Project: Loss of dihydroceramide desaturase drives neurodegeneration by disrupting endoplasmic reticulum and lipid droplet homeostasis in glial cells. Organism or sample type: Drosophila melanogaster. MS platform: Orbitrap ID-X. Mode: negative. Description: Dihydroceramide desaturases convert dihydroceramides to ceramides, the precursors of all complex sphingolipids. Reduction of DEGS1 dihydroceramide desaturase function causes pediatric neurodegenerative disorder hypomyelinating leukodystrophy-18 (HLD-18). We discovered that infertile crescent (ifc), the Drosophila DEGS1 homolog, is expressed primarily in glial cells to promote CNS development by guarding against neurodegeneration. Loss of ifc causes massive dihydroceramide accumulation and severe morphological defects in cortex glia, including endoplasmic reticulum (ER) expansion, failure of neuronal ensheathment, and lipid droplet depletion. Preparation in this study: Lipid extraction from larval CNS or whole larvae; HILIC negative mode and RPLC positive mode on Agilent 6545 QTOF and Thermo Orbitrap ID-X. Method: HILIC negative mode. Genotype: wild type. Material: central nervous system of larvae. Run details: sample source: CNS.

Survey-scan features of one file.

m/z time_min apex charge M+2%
135.945 1.02 1.9e5 - -
300.182 1.02 1.8e5 - -
214.145 1.02 1.7e5 - -
241.056 1.02 1.7e5 - -
348.181 1.02 1.6e5 - -
314.078 1.02 1.6e5 - -
166.040 1.02 1.6e5 - -
240.059 1.02 1.5e5 - -
112.985 1.02 1.5e5 - -
591.393 1.02 1.4e5 - -
280.236 1.02 1.3e5 - -
255.233 1.05 2.2e7 1 1
283.255 1.05 1.0e6 - -
659.513 1.05 1.0e6 1 -
356.280 1.05 9.6e5 - -
301.166 1.05 5.4e5 - -
277.218 1.05 4.4e5 - -
205.160 1.05 3.9e5 1 -
297.243 1.05 3.9e5 - -
375.275 1.05 3.6e5 - -
269.249 1.05 3.5e5 - -
121.029 1.05 2.5e5 - -
326.270 1.05 2.1e5 - -
371.280 1.05 2.1e5 - -
347.280 1.05 1.4e5 - -
339.327 1.05 1.4e5 - -
373.045 1.05 1.1e5 - -
224.028 1.05 9.1e4 - -
99.020 1.05 9.0e4 - -
728.560 1.05 8.6e4 - -
336.327 1.05 8.5e4 - -
71.067 1.05 6.9e4 - -
91.030 1.05 6.6e4 - -
395.243 1.05 6.2e4 - -
315.075 1.05 6.0e4 - -
237.124 1.05 5.1e4 - -
91.021 1.05 4.8e4 - -
93.001 1.05 4.2e4 - -
115.040 1.05 4.0e4 - -
119.025 1.05 3.8e4 - -
